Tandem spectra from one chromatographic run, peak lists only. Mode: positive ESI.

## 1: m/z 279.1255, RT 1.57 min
mz,intensity
84.0633,2
91.0346,15
92.0382,4
112.0028,4
114.0371,2
116.0533,31
117.0564,4
119.0325,15
120.0649,5
130.0168,4
136.0597,100
137.0623,10
158.0116,8
175.1147,2

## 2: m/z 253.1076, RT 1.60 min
mz,intensity
83.0396,11
84.0247,36
84.0599,24
86.0770,23
110.0541,75
111.0553,10
120.0641,100
129.0856,15
131.0318,12
143.1056,9
166.0457,8
166.0728,24
227.1079,12
234.1176,7

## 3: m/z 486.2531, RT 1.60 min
mz,intensity
84.0235,26
86.0740,27
129.0858,24
131.1017,19
147.1041,23
148.0426,17
155.0641,28
171.0621,16
187.0950,22
208.0902,26
209.0753,18
214.1423,21
245.1003,100
246.1025,35

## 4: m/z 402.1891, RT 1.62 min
mz,intensity
84.0243,23
84.0611,100
86.0393,23
86.0780,38
129.0863,50
130.0327,26
148.0475,49
158.0802,24
167.0688,34
169.1217,23
245.0659,24
266.1480,22
315.1881,21
373.1671,26

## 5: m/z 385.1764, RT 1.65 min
mz,intensity
84.0619,20
86.0412,30
127.0684,35
129.0832,38
136.0618,43
137.0644,20
143.1042,26
162.0619,22
215.1258,80
216.1217,24
252.0638,100
253.0623,24
286.1396,25
331.1267,24

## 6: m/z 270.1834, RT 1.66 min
mz,intensity
84.0615,8
86.0768,6
98.0401,14
112.0706,11
115.0682,6
138.1123,4
141.0857,9
166.1091,17
183.1367,48
184.1409,13
210.1480,5
211.1329,100
212.1370,4
270.1810,20

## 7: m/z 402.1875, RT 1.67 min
mz,intensity
84.0251,47
84.0609,100
102.0353,46
129.0850,43
130.0319,27
148.0456,79
185.0795,23
197.1197,19
215.1264,40
235.0841,28
240.1259,36
258.1372,38
332.1427,22
373.1700,19

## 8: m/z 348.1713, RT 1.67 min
mz,intensity
84.0253,26
86.0764,83
110.0538,100
130.0339,56
136.0615,20
147.0619,31
189.0699,23
202.0752,31
227.0889,42
244.1230,41
252.0999,83
291.1115,32
321.1235,36
339.1361,50

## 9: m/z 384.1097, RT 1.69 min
mz,intensity
84.0615,10
91.0351,11
119.0319,16
129.0851,34
136.0601,63
137.0635,10
162.0630,14
206.0562,10
215.1277,32
234.0519,10
239.1029,10
252.0626,100
253.0658,11
286.1372,13

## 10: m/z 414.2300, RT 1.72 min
mz,intensity
84.0612,22
86.0769,68
127.0697,79
129.0858,56
130.0338,24
143.0993,27
147.0623,42
155.0681,100
156.0625,26
187.0970,78
233.1172,18
244.1172,19
260.1503,20
268.1542,28

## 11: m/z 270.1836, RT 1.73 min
mz,intensity
84.0602,3
86.0767,8
98.0410,22
113.0174,3
113.0899,6
138.1120,6
141.0877,8
166.1098,13
183.1363,60
184.1406,7
211.1330,100
212.1366,10
253.1555,4
270.1828,19

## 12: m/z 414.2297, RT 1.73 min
mz,intensity
86.0768,38
102.0373,22
110.0535,22
127.0699,40
129.0860,32
136.0607,22
143.1030,29
147.0615,49
155.0670,100
183.1380,18
187.0961,45
240.1596,22
244.1179,23
286.1454,28

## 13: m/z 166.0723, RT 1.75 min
mz,intensity
77.0186,9
78.0265,4
79.0302,5
84.9388,28
91.0334,4
93.0511,6
102.0248,4
102.9519,6
103.0352,47
104.0424,6
108.0326,4
120.0628,100
121.0679,6
159.9629,4

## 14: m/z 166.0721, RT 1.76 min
mz,intensity
77.0185,10
79.0348,4
84.9393,32
93.0495,14
95.0249,4
102.9519,6
103.0355,45
104.0379,10
120.0631,100
121.0316,4
121.0689,6
130.0686,4
133.9618,4
139.1088,4

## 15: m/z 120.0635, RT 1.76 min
mz,intensity
77.0182,42
78.0216,9
78.9660,11
80.9756,9
81.0484,10
84.9841,8
89.0169,8
91.0350,38
95.0302,14
103.0356,100
104.0390,42
105.0259,15
105.0515,17
120.0648,11

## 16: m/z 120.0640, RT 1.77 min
mz,intensity
75.0023,6
77.0183,70
78.9629,15
90.9709,6
91.0344,15
93.0350,10
95.0297,12
102.0299,9
103.0357,100
104.0398,10
105.0366,7
106.0248,6
118.0479,27
120.0641,19

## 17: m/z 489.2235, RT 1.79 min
mz,intensity
84.0256,45
86.0760,32
129.0858,41
140.0550,25
147.0982,33
169.0449,25
185.0782,30
203.0900,100
217.0664,24
227.0989,23
245.1015,26
328.1402,23
373.1653,32
390.2018,27

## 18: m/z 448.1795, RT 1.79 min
mz,intensity
112.0691,31
130.0473,44
132.0649,23
159.0780,100
160.0802,24
166.0725,22
170.0453,38
181.1214,19
202.0735,25
217.1135,15
227.0567,19
227.1271,48
295.1673,29
330.2046,62

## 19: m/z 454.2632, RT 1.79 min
mz,intensity
84.0253,9
84.0589,15
86.0805,9
101.0532,10
129.0834,27
136.0627,12
215.1291,100
216.1304,8
217.1335,11
229.1286,13
240.1243,14
248.1484,9
275.1303,12
408.2635,9

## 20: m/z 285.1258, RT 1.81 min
mz,intensity
82.0317,17
84.0248,14
84.0599,13
110.0533,100
112.0709,15
116.0533,34
120.0637,31
127.0710,13
130.0497,15
143.1029,12
209.0864,11
212.1044,15
268.0977,15
285.1259,37

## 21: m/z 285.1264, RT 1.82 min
mz,intensity
84.0624,19
110.0545,100
112.0684,13
115.0684,12
120.0640,41
129.0854,14
143.1005,15
166.0454,17
175.1064,12
212.1056,43
224.1032,11
257.1289,20
268.0983,22
285.1266,17

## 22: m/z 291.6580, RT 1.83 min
mz,intensity
84.0261,21
84.0616,25
86.0777,100
127.0718,21
129.0490,23
129.0863,94
136.0603,21
143.0659,31
143.1015,54
155.0671,22
169.0816,19
215.1293,55
240.1214,35
244.1578,21

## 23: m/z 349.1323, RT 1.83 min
mz,intensity
84.0238,32
84.0611,24
110.0542,100
126.0371,22
141.0903,19
144.0670,43
147.0627,22
156.0619,24
171.0658,21
189.0746,28
207.0772,31
252.1012,32
291.1102,24
339.1327,21

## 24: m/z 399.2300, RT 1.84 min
mz,intensity
84.0246,53
84.0596,37
86.0773,100
115.9403,37
127.0703,49
129.0854,86
130.0336,57
136.0609,33
148.0459,59
157.0839,33
175.1037,39
187.0947,62
197.1196,42
399.2338,76

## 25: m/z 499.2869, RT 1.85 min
mz,intensity
84.0607,31
86.0769,24
127.0712,45
129.0883,19
143.0666,31
147.0602,30
152.0423,30
155.0652,49
166.0685,26
244.1193,100
245.1235,28
332.1627,20
455.1791,21
499.2920,32

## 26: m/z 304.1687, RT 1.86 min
mz,intensity
84.0587,5
86.0772,10
98.0417,20
104.0347,5
110.0554,5
120.0627,9
132.0829,5
175.0734,16
200.0934,13
217.1213,40
244.1309,6
245.1178,100
246.1206,7
304.1690,15

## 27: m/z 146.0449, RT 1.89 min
mz,intensity
84.9386,7
89.0216,12
91.0349,100
92.0397,11
98.9847,4
115.0395,17
116.0402,11
117.0408,62
118.0475,88
119.0499,10
134.0417,4
142.0532,10
143.0574,22
144.0640,26

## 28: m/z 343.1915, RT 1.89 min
mz,intensity
84.0616,29
86.0751,21
110.0540,31
114.0720,12
127.0703,100
128.0740,14
129.0856,36
135.0309,12
143.1045,10
155.0684,58
183.0975,13
183.1394,26
201.1143,11
226.1163,13

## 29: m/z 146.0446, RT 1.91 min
mz,intensity
89.0181,7
90.0262,6
91.0347,100
92.0394,12
113.1029,4
115.0375,13
116.0437,10
117.0404,58
118.0482,99
119.0499,9
142.0486,8
143.0569,29
144.0658,45
146.0423,5

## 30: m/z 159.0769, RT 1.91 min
mz,intensity
105.0528,9
106.0546,6
115.0361,54
117.0402,100
118.0485,13
128.9329,8
130.0485,92
131.0557,14
132.0647,71
133.0711,17
142.0480,40
142.9684,6
143.0550,27
159.0765,31

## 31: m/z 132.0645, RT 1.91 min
mz,intensity
76.0114,7
77.0191,23
90.0268,8
98.9836,12
102.9536,7
103.0372,32
105.0513,14
106.0551,14
115.0366,87
116.0396,14
117.0406,100
118.0421,35
130.0482,40
132.0640,34

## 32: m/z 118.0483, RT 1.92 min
mz,intensity
77.0208,4
80.0063,2
89.0180,22
90.0270,12
91.0350,100
92.0078,3
92.0218,4
92.0387,16
93.0511,3
103.0364,6
105.0261,6
115.0383,9
116.0392,3
118.0482,70

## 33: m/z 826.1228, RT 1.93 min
mz,intensity
146.0462,2
188.0578,41
189.0613,6
205.0848,14
622.0272,100
623.0328,17
624.0328,3

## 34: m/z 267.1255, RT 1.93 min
mz,intensity
75.0412,4
84.0612,12
86.0757,5
98.0410,5
120.0637,100
121.0659,7
141.0847,4
144.0643,7
146.0444,10
166.0739,14
183.1370,17
188.0577,10
211.1328,24
221.1147,5

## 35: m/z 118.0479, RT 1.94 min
mz,intensity
76.9082,2
77.0186,5
84.9160,3
89.0192,6
90.0275,12
91.0345,100
92.0386,16
103.0374,9
115.0359,6
116.0311,5
118.0477,77

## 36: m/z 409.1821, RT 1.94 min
mz,intensity
118.0498,2
129.0862,4
132.0644,3
136.0610,3
144.0641,5
146.0444,18
159.0789,6
160.0787,3
187.0961,2
188.0578,100
189.0624,14
205.0865,16

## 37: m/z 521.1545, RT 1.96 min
mz,intensity
84.0251,11
129.0844,8
130.0318,22
146.0115,100
148.0096,8
148.0444,14
188.0569,20
215.1278,13
217.0516,46
218.0554,14
219.0584,13
241.0742,16
245.0479,26
259.0846,38

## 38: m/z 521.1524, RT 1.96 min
mz,intensity
84.0250,18
102.0385,9
110.0526,9
130.0328,8
146.0118,100
147.0100,9
148.0449,13
155.0688,8
188.0593,18
217.0527,57
230.1299,17
241.0710,21
245.0476,35
259.0826,15

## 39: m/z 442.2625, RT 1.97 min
mz,intensity
86.0754,33
110.0560,11
126.0365,12
129.0850,16
133.0422,28
169.1164,14
185.1511,29
188.0568,20
213.0717,14
230.1027,100
231.0885,11
245.1017,14
271.1705,11
279.0605,11

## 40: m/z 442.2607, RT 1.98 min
mz,intensity
84.0616,11
86.0767,25
97.0222,8
127.0704,8
129.0864,12
133.0438,9
147.0592,7
155.0647,11
185.1527,8
188.0587,22
213.0799,9
230.1026,100
231.1065,7
242.1144,7

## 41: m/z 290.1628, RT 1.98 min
mz,intensity
84.0238,49
84.0609,47
86.0401,38
86.0754,41
110.0553,32
113.0538,23
129.0472,28
129.0865,100
132.0850,43
143.1025,74
174.0108,19
189.1092,25
219.1510,33
240.1207,44

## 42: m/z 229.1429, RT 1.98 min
mz,intensity
84.0241,13
84.0609,5
86.0768,100
87.0802,4
103.0355,3
110.0561,4
116.0539,76
117.0550,3
155.1080,3
159.0784,3
163.9254,3
170.0461,4
183.0949,4
229.1418,3

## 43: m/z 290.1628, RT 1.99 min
mz,intensity
84.0237,67
84.0596,57
86.0775,100
110.0536,35
129.0500,19
129.0846,53
131.0678,45
132.0863,50
143.1028,65
149.0128,20
174.0139,17
175.1033,19
215.1256,20
219.1491,26

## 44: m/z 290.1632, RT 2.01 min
mz,intensity
84.0236,48
84.0609,31
86.0775,100
110.0548,42
120.0661,28
129.0843,27
131.0642,21
132.0860,82
143.1030,45
145.0697,16
188.0639,17
189.1098,34
215.1295,20
240.1265,21

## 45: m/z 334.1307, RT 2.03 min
mz,intensity
84.0604,33
86.0387,21
86.0768,29
102.0353,25
110.0527,30
130.0490,23
144.0635,17
159.0767,100
160.0816,18
170.0479,28
173.0780,24
185.1519,37
226.1139,17
317.1063,18

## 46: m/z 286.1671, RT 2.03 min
mz,intensity
83.0405,20
84.0624,45
86.0753,26
110.0549,37
113.0536,31
127.0714,100
130.0772,16
155.0641,22
159.0592,33
174.0124,20
188.0343,23
188.0564,33
192.0160,19
229.1425,60

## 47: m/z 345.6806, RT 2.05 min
mz,intensity
84.0613,39
86.0766,82
102.0368,42
110.0521,35
116.0523,28
127.0715,24
129.0863,28
147.0992,30
157.0830,100
183.0984,73
201.1109,88
202.1155,37
205.0883,36
262.1327,50

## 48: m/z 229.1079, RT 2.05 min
mz,intensity
84.0240,48
84.0609,8
86.0765,100
102.9546,6
116.0529,81
117.0569,15
118.0723,8
138.0757,7
141.0852,9
155.1007,9
156.0708,5
176.0076,5
183.0973,12
184.0890,4

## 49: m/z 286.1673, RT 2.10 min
mz,intensity
84.0605,16
86.0763,21
127.0697,100
128.0722,12
129.0883,49
134.0322,13
143.1037,21
155.0673,12
171.0593,17
175.1071,13
175.9524,13
229.1389,36
234.1491,23
254.1311,13

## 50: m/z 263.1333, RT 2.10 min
mz,intensity
84.0239,23
84.0621,24
86.0771,100
87.0799,34
110.0515,38
120.0602,15
129.0857,25
130.0484,29
146.0393,16
147.0974,20
157.1185,31
167.0659,39
195.0607,19
197.1520,16

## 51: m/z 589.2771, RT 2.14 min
mz,intensity
187.0941,100
188.0979,8
202.0700,54
230.0988,7
259.0968,11
268.0828,7
285.1099,89
286.1140,15
287.0985,9
303.1220,62
304.1181,18
356.1851,11
384.1805,33
403.1843,9

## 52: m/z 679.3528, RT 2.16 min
mz,intensity
110.0525,38
155.0772,17
171.0663,19
244.1213,31
249.1548,16
266.1087,35
323.1418,18
324.1499,18
408.2257,39
426.1921,16
436.2260,100
529.7744,16
614.5721,16
679.3594,51

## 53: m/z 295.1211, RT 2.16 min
mz,intensity
84.0247,46
84.0608,19
85.0612,11
103.0355,11
110.0517,25
120.0643,100
146.0150,11
159.0757,16
166.0720,56
198.1109,19
231.1116,15
241.0798,11
268.1415,10
277.1133,12

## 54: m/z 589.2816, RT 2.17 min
mz,intensity
187.0949,92
188.1009,11
198.0768,14
202.0701,55
259.0944,11
268.0851,20
275.1250,11
285.1121,100
286.1103,21
303.1222,52
304.1150,9
356.1989,9
375.1879,10
384.1828,13

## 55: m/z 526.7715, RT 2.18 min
mz,intensity
83.0423,17
84.0599,23
110.0512,24
129.0887,25
155.0634,17
203.0904,100
223.1468,55
239.1375,15
240.1268,27
244.1703,17
299.1207,16
317.1445,15
331.1517,16
361.1890,24

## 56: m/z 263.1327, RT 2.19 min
mz,intensity
84.0246,21
84.0611,18
86.0767,100
104.0355,11
110.0429,5
115.0695,7
129.0851,9
130.0344,8
130.0715,9
150.0411,9
159.0762,11
167.0662,9
244.1518,22
245.1581,7

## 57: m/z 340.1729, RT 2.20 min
mz,intensity
84.0619,13
86.0767,25
110.0538,100
120.0634,21
130.0340,19
147.0621,38
155.0776,28
227.0919,19
244.1190,36
249.0888,29
266.1147,63
288.1024,30
305.1282,36
323.1386,70

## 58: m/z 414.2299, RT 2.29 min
mz,intensity
84.0243,3
84.0609,11
86.0768,22
110.0535,9
129.0862,11
130.0339,19
136.0600,6
143.1025,24
144.1055,4
147.0614,69
155.0667,5
227.0939,17
244.1192,100
245.1217,10

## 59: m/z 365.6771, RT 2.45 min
mz,intensity
84.0616,30
86.0776,100
110.0544,39
120.0642,42
127.0698,16
129.0863,42
136.0573,27
167.0681,54
169.1184,19
188.0559,20
197.1182,18
217.1236,20
235.1048,24
244.1556,37

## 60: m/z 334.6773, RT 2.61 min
mz,intensity
86.0771,45
120.0640,10
141.0858,24
143.1032,10
156.0864,22
166.0713,13
167.0676,27
183.1388,9
184.0928,18
195.0642,16
201.1111,100
212.0919,64
229.1436,35
309.1379,14

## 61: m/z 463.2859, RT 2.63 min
mz,intensity
84.0251,17
84.0609,24
86.0764,76
102.0367,28
115.0704,16
118.0695,26
129.0864,61
157.0827,21
226.1080,100
227.1124,15
228.1582,17
229.1424,53
231.1600,15
339.1981,38

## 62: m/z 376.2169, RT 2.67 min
mz,intensity
86.0773,39
110.0553,8
120.0633,73
121.0663,7
132.0844,6
169.1203,7
183.1369,30
211.1342,9
217.1252,21
223.1456,11
229.1434,100
230.1505,8
245.1151,13
251.1398,6

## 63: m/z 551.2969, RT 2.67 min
mz,intensity
86.0776,10
120.0628,3
155.1027,9
183.1004,4
195.1011,3
200.1274,37
201.1301,4
228.1230,7
229.1445,35
326.1998,100
327.2054,12
389.2057,5
437.7320,9
438.2360,4

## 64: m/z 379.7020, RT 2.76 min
mz,intensity
118.0687,25
120.0629,18
143.1025,28
169.0823,13
171.0985,24
183.0999,16
199.0960,33
217.1223,100
218.1259,16
227.0914,50
229.1080,27
245.1174,61
268.1565,33
344.1755,32

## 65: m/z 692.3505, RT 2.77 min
mz,intensity
205.0869,20
229.1442,100
230.1475,29
233.0803,53
235.0973,42
253.1066,18
263.0930,77
281.1057,25
380.1569,44
410.1657,51
428.1786,20
608.3069,33
638.3171,49
639.3258,15

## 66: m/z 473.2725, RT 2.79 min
mz,intensity
86.0773,11
120.0639,15
183.1355,4
197.1177,3
201.1094,4
211.1305,4
217.1231,41
218.1255,8
229.1437,100
230.1479,13
231.1481,4
245.1172,6
263.1282,4
376.2198,5

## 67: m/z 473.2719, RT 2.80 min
mz,intensity
86.0765,14
110.0531,8
120.0641,13
129.0835,3
143.1007,3
183.1356,14
211.1321,3
217.1224,39
218.1243,10
229.1443,100
230.1481,10
243.1263,3
245.1135,4
263.1286,3

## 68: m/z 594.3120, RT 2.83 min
mz,intensity
86.0766,13
120.0649,8
136.0593,8
217.1181,7
245.1034,100
246.1020,7
279.1606,10
307.1582,6
325.1720,7
342.1747,15
455.2636,27
555.3289,7
583.3220,31
584.3182,9

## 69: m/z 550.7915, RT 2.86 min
mz,intensity
136.0599,23
155.0669,13
183.1371,16
213.0757,17
217.1229,11
230.1022,100
235.1335,17
245.1182,12
252.1247,11
263.1290,12
337.2180,36
338.2200,10
365.2117,24
439.1906,14

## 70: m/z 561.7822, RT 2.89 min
mz,intensity
120.0635,17
136.0600,100
137.0626,7
217.1223,65
218.1259,9
230.1047,13
235.1330,81
236.1388,11
245.1175,13
252.0840,6
263.1312,28
430.7131,35
431.2153,12
519.2562,7

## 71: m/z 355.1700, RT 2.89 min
mz,intensity
86.0788,54
116.0515,16
120.0650,30
171.1347,100
172.1009,17
297.1349,64
300.0878,17
301.1474,16
320.1364,40
331.0815,16
332.6595,16
345.6603,24
346.6689,25
347.6671,16

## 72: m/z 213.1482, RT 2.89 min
mz,intensity
84.0609,12
84.9398,15
86.0759,40
87.0793,12
100.0601,12
110.0427,13
114.0766,47
126.0778,12
126.9830,7
138.1094,11
140.1278,100
168.1255,10
185.1488,14
186.1590,8

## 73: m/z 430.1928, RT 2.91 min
mz,intensity
86.0768,34
188.0618,12
270.1212,12
287.1482,13
310.1531,43
316.1305,12
330.1326,18
366.1700,20
380.6580,100
381.1552,31
381.6685,15
407.6947,12
424.1909,11
430.1922,27

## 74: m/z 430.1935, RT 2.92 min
mz,intensity
86.0752,18
199.1732,10
296.1572,10
310.1473,19
311.1522,10
316.1330,24
330.1305,26
332.1432,9
365.6725,8
380.6594,100
381.1601,56
407.1915,12
423.1876,10
430.1941,58

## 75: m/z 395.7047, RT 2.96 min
mz,intensity
86.0771,16
120.0645,41
121.0680,19
136.0602,100
148.0605,13
155.0644,33
217.1217,48
229.1429,50
233.1172,44
245.1196,59
273.1129,12
290.1398,24
303.1482,14
318.1442,14

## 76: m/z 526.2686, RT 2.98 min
mz,intensity
86.0764,16
120.0631,16
155.0679,18
217.1248,17
229.1431,100
230.1457,13
245.1186,17
313.1418,15
341.1388,12
343.1590,19
361.1642,12
371.1524,21
399.1996,17
425.7050,13

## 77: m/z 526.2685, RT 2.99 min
mz,intensity
120.0637,13
155.0667,29
217.1214,37
229.1434,100
230.1450,25
245.1172,15
286.1670,18
313.1447,15
341.1404,14
343.1575,19
361.1690,15
371.1574,15
376.6777,14
379.1880,12

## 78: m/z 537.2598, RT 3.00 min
mz,intensity
84.0607,84
110.0525,52
116.0544,53
120.0615,100
129.0860,88
136.0610,62
150.0792,62
154.0729,56
198.1024,88
212.0887,53
313.1439,97
361.1623,55
495.7402,92
510.2281,54

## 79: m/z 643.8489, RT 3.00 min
mz,intensity
86.0766,19
120.0642,10
199.0948,15
213.1106,16
227.0923,56
229.1060,20
247.1175,11
307.1575,10
342.1707,19
344.1758,100
345.1769,17
455.2600,18
583.3250,56
584.3256,11

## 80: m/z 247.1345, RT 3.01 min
mz,intensity
86.0777,12
98.0403,15
103.0346,7
106.0694,5
113.0167,23
120.0640,100
126.0734,5
131.0313,10
156.0723,7
164.0841,5
173.0856,5
174.1145,54
191.0188,5
219.1395,8

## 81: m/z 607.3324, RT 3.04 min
mz,intensity
86.0761,9
136.0601,10
183.1403,6
185.1511,9
211.1317,11
213.0745,8
213.1482,10
217.1222,6
230.1027,100
231.1049,12
245.1172,7
337.2169,26
365.2106,14
594.3232,8

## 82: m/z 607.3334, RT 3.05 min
mz,intensity
136.0588,20
183.1365,11
185.1535,8
213.0766,8
213.1504,10
230.1027,100
231.1057,9
245.1203,7
337.2160,21
338.2223,9
365.2142,24
366.2170,7
376.2142,8
594.3238,8

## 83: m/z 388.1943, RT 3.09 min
mz,intensity
98.0409,20
120.0618,16
171.1345,100
297.1335,25
311.1318,18
320.1388,30
346.6685,35
359.6604,21
360.1551,24
361.6554,28
368.6670,49
369.1677,22
369.6702,19
384.6580,21

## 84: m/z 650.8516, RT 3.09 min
mz,intensity
120.0620,6
133.0455,7
173.1139,10
201.1096,34
213.0758,13
230.1030,100
231.1045,12
244.1188,9
300.1844,23
337.2168,27
365.2123,15
581.3428,12
594.3256,20
609.3337,12

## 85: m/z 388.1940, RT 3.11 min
mz,intensity
84.0245,22
86.0773,16
120.0650,43
129.0508,19
171.1346,100
172.1387,17
311.1289,22
320.1411,40
345.6663,26
359.6609,19
368.6661,72
369.1675,24
369.6715,23
384.6624,23

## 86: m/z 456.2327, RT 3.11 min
mz,intensity
86.0756,6
120.0671,11
136.0589,100
137.0622,11
199.0946,8
235.1340,57
236.1347,6
263.1308,6
264.1357,6
292.1215,7
325.1602,9
383.2314,7
405.2069,8
439.1873,13

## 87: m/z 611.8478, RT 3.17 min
mz,intensity
84.0256,14
84.0628,9
116.0539,10
129.0850,10
131.1018,9
197.1168,16
201.1116,7
245.1039,100
246.1080,17
296.1945,13
342.1621,8
455.2538,15
583.3234,18
584.3248,8

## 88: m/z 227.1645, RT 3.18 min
mz,intensity
84.9407,7
86.0768,100
95.0708,7
98.0774,18
110.0791,6
112.0954,8
114.0735,25
149.1191,6
152.9160,6
154.1456,46
155.1518,15
174.9701,9
181.0789,8
183.1473,6

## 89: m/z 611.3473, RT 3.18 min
mz,intensity
86.0764,16
101.0542,11
120.0626,6
169.1154,9
197.1162,13
245.1017,100
246.1063,16
296.1892,20
342.1758,9
395.2570,12
455.2634,15
492.3171,12
583.3215,25
584.3266,7

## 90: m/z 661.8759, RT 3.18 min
mz,intensity
84.0240,12
86.0770,11
101.0531,8
110.0530,10
120.0649,9
173.1142,9
244.1203,15
245.1035,100
246.1079,13
297.1846,8
397.2379,18
425.2145,8
496.3134,17
583.3171,14

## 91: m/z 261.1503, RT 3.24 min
mz,intensity
79.0352,4
105.0511,14
114.0221,6
120.0646,100
121.0658,4
132.0676,18
136.0587,4
145.0366,4
152.9378,4
170.0896,9
182.0711,5
188.1306,33
226.1072,6
233.1558,7

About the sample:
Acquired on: maXis
Run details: extract: methanol; strain: Fusobacterium nucleatum subsp. polymorphum F0401; run type: medium control; method: polar C18 reverse phase, positive ESI, maXis Q-ToF; time: 72 h anaerobic incubation; medium: reinforced clostridial medium with bile salts
Dataset: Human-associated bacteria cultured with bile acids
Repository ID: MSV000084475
